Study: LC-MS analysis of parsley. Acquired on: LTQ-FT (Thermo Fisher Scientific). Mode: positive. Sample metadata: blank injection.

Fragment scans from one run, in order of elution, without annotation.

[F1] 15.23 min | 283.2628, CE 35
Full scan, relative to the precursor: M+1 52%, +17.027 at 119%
265.188 ... 999
247.271 ... 426
95.035 ... 188
135.106 ... 181
149.048 ... 147
241.214 ... 122
109.052 ... 97
121.028 ... 86
267.131 ... 72
242.022 ... 66
110.899 ... 60
177.105 ... 60
165.098 ... 56
237.091 ... 52
97.025 ... 48
191.112 ... 41
157.128 ... 40
213.145 ... 39
106.908 ... 36
184.831 ... 35
171.072 ... 35
82.938 ... 34

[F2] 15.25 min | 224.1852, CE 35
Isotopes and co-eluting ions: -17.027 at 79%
207.061 ... 999
182.830 ... 454
208.126 ... 166
205.887 ... 103
178.094 ... 48
210.088 ... 23

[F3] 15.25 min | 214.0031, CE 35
172.909 ... 999
157.931 ... 342
196.090 ... 176
195.034 ... 97
102.049 ... 54
197.031 ... 36
88.108 ... 34
177.083 ... 30
154.075 ... 27
140.969 ... 26
178.182 ... 26
179.196 ... 25
135.058 ... 25
181.048 ... 22
80.868 ... 22
95.073 ... 21

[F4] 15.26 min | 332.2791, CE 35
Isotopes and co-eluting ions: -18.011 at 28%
313.914 ... 999
315.089 ... 491
286.102 ... 211
254.186 ... 207
269.085 ... 172
323.003 ... 158
291.957 ... 143
311.803 ... 132
289.030 ... 127
261.221 ... 121
291.043 ... 113
112.972 ... 112
172.128 ... 75
171.159 ... 60
252.988 ... 57
257.020 ... 47
220.945 ... 47
223.168 ... 34
178.857 ... 31
255.988 ... 31

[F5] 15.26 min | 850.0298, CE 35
753.205 ... 999

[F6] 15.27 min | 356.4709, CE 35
338.022 ... 999
314.846 ... 635
339.044 ... 554
311.151 ... 414
268.054 ... 319
248.829 ... 289
332.864 ... 214
283.336 ... 181
271.029 ... 123
312.061 ... 102
213.884 ... 98
267.062 ... 93
287.128 ... 86
313.099 ... 75
258.268 ... 75
297.096 ... 74
285.041 ... 66
320.216 ... 43

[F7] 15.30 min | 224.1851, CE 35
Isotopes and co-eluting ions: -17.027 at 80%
207.039 ... 999
182.884 ... 489
208.030 ... 197
205.964 ... 133
178.044 ... 72
200.813 ... 22
177.077 ... 22

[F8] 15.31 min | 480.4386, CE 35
439.785 ... 999
452.796 ... 724
461.864 ... 491
448.992 ... 453
460.444 ... 413
437.743 ... 324
465.239 ... 314
462.534 ... 260
362.113 ... 185
198.219 ... 173
434.862 ... 135

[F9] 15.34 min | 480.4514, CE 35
462.970 ... 999
350.185 ... 862
458.359 ... 661
462.066 ... 642
435.011 ... 613
448.104 ... 347
417.197 ... 328
465.045 ... 327
370.875 ... 295
435.911 ... 275
282.246 ... 254
373.090 ... 254
427.014 ... 236

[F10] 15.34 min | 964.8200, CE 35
945.856 ... 999

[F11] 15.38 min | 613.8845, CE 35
596.506 ... 999
597.347 ... 726
497.814 ... 645
357.085 ... 492
270.995 ... 454
571.876 ... 453

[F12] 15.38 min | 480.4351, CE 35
437.036 ... 999
450.291 ... 993
461.560 ... 916
438.251 ... 882
438.952 ... 773
439.894 ... 384
398.723 ... 356
405.851 ... 319

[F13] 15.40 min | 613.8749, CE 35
356.382 ... 999
467.396 ... 852
270.034 ... 498
269.169 ... 398

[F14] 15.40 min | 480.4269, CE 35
438.990 ... 999
454.478 ... 653
417.199 ... 393
463.022 ... 324
421.354 ... 295
350.024 ... 278
470.943 ... 228
433.853 ... 163
457.851 ... 163
435.762 ... 162
462.014 ... 162

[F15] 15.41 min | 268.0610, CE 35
226.973 ... 999
250.166 ... 701
251.227 ... 290
222.951 ... 233
251.861 ... 224
244.966 ... 182
253.050 ... 169
236.051 ... 141
235.240 ... 114
94.872 ... 104
156.893 ... 93
92.906 ... 70
121.980 ... 69
212.221 ... 66
230.987 ... 63
153.045 ... 58
209.874 ... 50
209.135 ... 50
80.074 ... 47
169.053 ... 45
154.971 ... 44
183.176 ... 37

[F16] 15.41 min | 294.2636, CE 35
249.085 ... 999
248.291 ... 54
275.868 ... 49
252.903 ... 43
276.959 ... 35
230.995 ... 30

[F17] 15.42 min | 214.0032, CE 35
172.953 ... 999
157.917 ... 359
196.002 ... 146
176.997 ... 91
195.104 ... 79
87.950 ... 63
140.932 ... 52
197.149 ... 47
101.957 ... 42
135.031 ... 41
181.885 ... 39
186.103 ... 37
192.912 ... 37
143.864 ... 36
167.936 ... 31
190.940 ... 29
81.012 ... 25
111.150 ... 21

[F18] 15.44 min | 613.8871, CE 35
597.245 ... 999
356.128 ... 490
504.311 ... 229
570.125 ... 83

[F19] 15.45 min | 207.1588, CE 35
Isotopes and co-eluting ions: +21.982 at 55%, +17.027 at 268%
151.066 ... 999
133.061 ... 564
145.016 ... 305
89.020 ... 282
189.108 ... 147
191.071 ... 40
119.021 ... 32
177.151 ... 30
161.096 ... 26
123.132 ... 24

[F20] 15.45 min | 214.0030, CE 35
172.986 ... 999
157.950 ... 543
195.067 ... 186
101.949 ... 185
196.087 ... 144
177.121 ... 108
88.095 ... 79
141.004 ... 67
170.071 ... 54
197.144 ... 45
122.043 ... 35
148.883 ... 32
121.116 ... 29
85.038 ... 27
83.002 ... 25
96.988 ... 25
135.053 ... 22

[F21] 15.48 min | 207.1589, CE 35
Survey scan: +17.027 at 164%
151.022 ... 999
132.986 ... 507
145.106 ... 273
88.960 ... 206
189.062 ... 107
161.038 ... 33
190.952 ... 30
107.066 ... 26
178.796 ... 25
119.081 ... 23
176.865 ... 23

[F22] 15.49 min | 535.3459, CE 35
519.249 ... 999
280.987 ... 484
267.107 ... 95
516.789 ... 68
517.548 ... 42
265.103 ... 41
282.943 ... 24
519.945 ... 22

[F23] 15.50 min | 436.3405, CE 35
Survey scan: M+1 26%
392.046 ... 999
390.878 ... 182
418.913 ... 121
339.227 ... 64
232.934 ... 55
405.889 ... 50
283.149 ... 42
395.925 ... 36
149.068 ... 30
263.090 ... 30
133.130 ... 20

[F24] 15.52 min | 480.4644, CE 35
462.409 ... 999
463.173 ... 919
366.395 ... 809
461.302 ... 563
421.796 ... 477
328.939 ... 275
404.030 ... 246
419.770 ... 232
375.444 ... 217
433.980 ... 202
406.453 ... 188
376.966 ... 144

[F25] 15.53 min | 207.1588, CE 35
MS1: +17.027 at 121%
151.088 ... 999
133.057 ... 438
145.038 ... 269
88.870 ... 235
189.161 ... 154
160.940 ... 51
122.958 ... 29
163.046 ... 28
178.968 ... 20

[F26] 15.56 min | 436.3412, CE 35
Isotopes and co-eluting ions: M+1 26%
390.912 ... 999
149.035 ... 54
260.759 ... 24

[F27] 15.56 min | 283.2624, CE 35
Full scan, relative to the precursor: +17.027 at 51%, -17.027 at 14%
265.167 ... 999
247.187 ... 583
135.015 ... 150
94.997 ... 136
121.008 ... 110
109.136 ... 107
149.126 ... 105
241.180 ... 97
267.039 ... 89
163.159 ... 80
123.033 ... 70
199.111 ... 67
237.043 ... 64
151.075 ... 60
96.911 ... 58
165.105 ... 58
213.069 ... 47
185.045 ... 44
177.202 ... 42
155.054 ... 42
110.846 ... 39
153.084 ... 38

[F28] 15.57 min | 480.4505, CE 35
462.186 ... 999
462.975 ... 523
433.759 ... 256
419.885 ... 170
452.129 ... 162
444.884 ... 108
439.028 ... 93
435.201 ... 77

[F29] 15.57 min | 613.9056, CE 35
595.866 ... 999
567.157 ... 776
286.088 ... 601
550.055 ... 594
541.895 ... 526
569.810 ... 486
522.126 ... 356
516.312 ... 348
354.915 ... 297
304.346 ... 218

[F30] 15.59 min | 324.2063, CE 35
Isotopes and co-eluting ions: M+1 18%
268.097 ... 999
278.978 ... 52
212.145 ... 33

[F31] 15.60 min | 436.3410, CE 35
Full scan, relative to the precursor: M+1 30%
390.946 ... 999
427.107 ... 20

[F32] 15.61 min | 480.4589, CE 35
461.851 ... 999
349.707 ... 889
463.103 ... 682
305.858 ... 547
251.280 ... 525
444.949 ... 479
372.954 ... 410
434.877 ... 365
439.360 ... 343
417.051 ... 343
460.995 ... 274
464.872 ... 251
385.280 ... 228
387.377 ... 184

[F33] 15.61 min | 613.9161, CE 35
552.000 ... 999
356.099 ... 833
578.087 ... 475
270.166 ... 423
595.477 ... 360
357.081 ... 297
467.313 ... 151

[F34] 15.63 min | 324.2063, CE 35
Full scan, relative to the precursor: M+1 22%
268.095 ... 999
278.941 ... 51
212.121 ... 29

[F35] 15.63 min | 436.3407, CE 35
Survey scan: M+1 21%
391.021 ... 999
149.101 ... 38
260.260 ... 35

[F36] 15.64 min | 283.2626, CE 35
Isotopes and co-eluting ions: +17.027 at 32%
265.167 ... 999
135.029 ... 210
94.968 ... 192
149.169 ... 146
241.198 ... 143
266.916 ... 113
213.126 ... 106
109.024 ... 96
97.036 ... 88
120.983 ... 88
227.178 ... 75
151.034 ... 74
162.880 ... 69
136.991 ... 67
176.884 ... 64
122.986 ... 63
93.035 ... 60
191.016 ... 58
169.143 ... 48
199.185 ... 48
165.123 ... 43
236.889 ... 41

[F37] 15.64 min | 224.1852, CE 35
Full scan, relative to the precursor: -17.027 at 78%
207.068 ... 999
182.914 ... 520
207.983 ... 227
205.895 ... 152
178.009 ... 55
200.804 ... 38
209.952 ... 22

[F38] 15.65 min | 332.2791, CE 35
313.865 ... 999
314.750 ... 561
253.970 ... 306
291.056 ... 262
176.972 ... 227
292.134 ... 151
270.956 ... 131
255.284 ... 116
235.913 ... 111
269.131 ... 106
323.350 ... 97
283.102 ... 96
115.028 ... 91
113.869 ... 76
317.221 ... 76
252.872 ... 70
305.333 ... 66
204.090 ... 57
191.138 ... 35

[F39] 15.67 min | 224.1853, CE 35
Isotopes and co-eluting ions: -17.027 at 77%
207.073 ... 999
182.979 ... 612
208.004 ... 270
205.858 ... 151
177.927 ... 108
210.058 ... 49
200.766 ... 21
191.820 ... 20

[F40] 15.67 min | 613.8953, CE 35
357.824 ... 999
596.026 ... 900
572.684 ... 854
499.161 ... 785
567.632 ... 506
418.218 ... 206
586.039 ... 206
566.015 ... 128

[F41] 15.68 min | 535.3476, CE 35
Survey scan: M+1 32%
519.350 ... 999
281.109 ... 241
267.077 ... 232
516.888 ... 50
265.272 ... 47
248.952 ... 41
311.063 ... 27
283.090 ... 23

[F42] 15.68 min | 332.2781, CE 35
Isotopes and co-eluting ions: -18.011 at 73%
313.914 ... 999
290.698 ... 389
314.785 ... 384
287.103 ... 263
297.039 ... 159
318.111 ... 119
308.982 ... 100
143.970 ... 74
247.789 ... 68
249.031 ... 64
140.990 ... 59
185.212 ... 54
317.305 ... 47
254.092 ... 46
272.026 ... 41
289.115 ... 41
287.976 ... 41
252.971 ... 36
294.925 ... 28

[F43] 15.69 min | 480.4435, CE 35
462.071 ... 999
439.179 ... 541
433.884 ... 448
381.907 ... 378
382.891 ... 367
445.035 ... 340
435.159 ... 257
242.865 ... 203
387.100 ... 191
453.058 ... 112

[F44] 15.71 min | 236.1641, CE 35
165.973 ... 999
150.983 ... 90
221.096 ... 42

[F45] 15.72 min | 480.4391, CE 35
462.078 ... 999
462.850 ... 719
464.234 ... 421
449.954 ... 366
381.753 ... 319
406.927 ... 284
439.022 ... 244
436.939 ... 176
471.272 ... 176
240.224 ... 151
306.035 ... 122

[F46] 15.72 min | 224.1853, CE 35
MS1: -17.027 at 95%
207.071 ... 999
182.905 ... 437
208.058 ... 206
205.969 ... 99
177.957 ... 58
200.831 ... 32

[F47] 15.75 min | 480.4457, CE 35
461.798 ... 999
423.939 ... 853
462.455 ... 824
463.410 ... 500
304.056 ... 450
438.813 ... 434
297.017 ... 401
459.713 ... 275

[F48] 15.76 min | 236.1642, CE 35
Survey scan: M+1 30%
166.022 ... 999
151.094 ... 98
221.138 ... 27

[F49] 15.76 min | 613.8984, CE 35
298.782 ... 999
577.274 ... 583
541.998 ... 504
595.570 ... 414
579.043 ... 340
283.059 ... 293

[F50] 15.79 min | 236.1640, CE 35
166.106 ... 999
150.976 ... 92
221.050 ... 29

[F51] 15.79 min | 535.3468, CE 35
519.214 ... 999
281.089 ... 474
267.071 ... 155
517.024 ... 49
437.110 ... 22
491.039 ... 20

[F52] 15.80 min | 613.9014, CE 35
596.052 ... 999
594.100 ... 646
356.986 ... 600
524.066 ... 500
567.624 ... 473
356.227 ... 390

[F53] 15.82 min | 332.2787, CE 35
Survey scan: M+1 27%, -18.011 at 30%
313.871 ... 999
290.900 ... 255
253.963 ... 195
269.073 ... 180
286.961 ... 122
100.956 ... 117
297.019 ... 114
271.338 ... 90
256.181 ... 84
286.298 ... 84
272.996 ... 79
226.930 ... 66
315.039 ... 63
317.962 ... 49
261.048 ... 49
255.262 ... 46
272.251 ... 46
243.110 ... 35
307.124 ... 35
169.045 ... 33
276.279 ... 33
208.175 ... 30

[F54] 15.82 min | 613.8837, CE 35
596.041 ... 999
269.124 ... 885
596.848 ... 479
356.111 ... 314
593.868 ... 261
358.124 ... 209

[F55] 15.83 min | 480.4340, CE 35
462.484 ... 999
391.105 ... 190
400.781 ... 157
434.304 ... 126
439.136 ... 104

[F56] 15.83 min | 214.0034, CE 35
172.962 ... 999
158.057 ... 457
196.009 ... 117
195.120 ... 105
87.941 ... 96
177.031 ... 80
101.934 ... 78
197.085 ... 66
181.913 ... 37
94.874 ... 32
80.960 ... 30
136.076 ... 30
167.024 ... 26
155.063 ... 25
97.033 ... 23
152.911 ... 23
108.968 ... 22
127.106 ... 21

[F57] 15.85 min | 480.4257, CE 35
461.661 ... 999
438.842 ... 585
433.939 ... 391
422.079 ... 268
439.826 ... 256
444.857 ... 183
462.744 ... 171
450.179 ... 147
154.972 ... 134
436.892 ... 114
241.984 ... 110

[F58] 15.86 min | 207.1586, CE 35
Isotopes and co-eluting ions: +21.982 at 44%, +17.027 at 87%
151.057 ... 999
132.957 ... 430
145.063 ... 331
88.967 ... 203
189.124 ... 106
191.041 ... 43
119.042 ... 31
123.073 ... 28
164.946 ... 27
165.914 ... 21

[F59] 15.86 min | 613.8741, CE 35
523.884 ... 999
567.852 ... 953
266.908 ... 952
465.233 ... 733
282.986 ... 720
554.139 ... 670
270.123 ... 360
570.025 ... 258
534.034 ... 206

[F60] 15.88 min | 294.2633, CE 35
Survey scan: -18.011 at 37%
249.056 ... 999
275.984 ... 77
252.815 ... 34

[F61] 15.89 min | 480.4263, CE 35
462.858 ... 999
435.035 ... 806
382.141 ... 469
449.038 ... 413
392.108 ... 382
451.734 ... 255
438.897 ... 214
401.983 ... 199
449.938 ... 185
462.209 ... 142
434.346 ... 128

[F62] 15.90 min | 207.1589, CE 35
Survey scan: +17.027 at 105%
150.994 ... 999
133.013 ... 534
145.003 ... 356
88.949 ... 169
189.095 ... 148
190.932 ... 40
160.956 ... 33
106.906 ... 29
100.950 ... 27
147.027 ... 24
119.088 ... 24

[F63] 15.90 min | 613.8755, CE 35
356.198 ... 999
595.440 ... 706
471.122 ... 410
516.030 ... 342
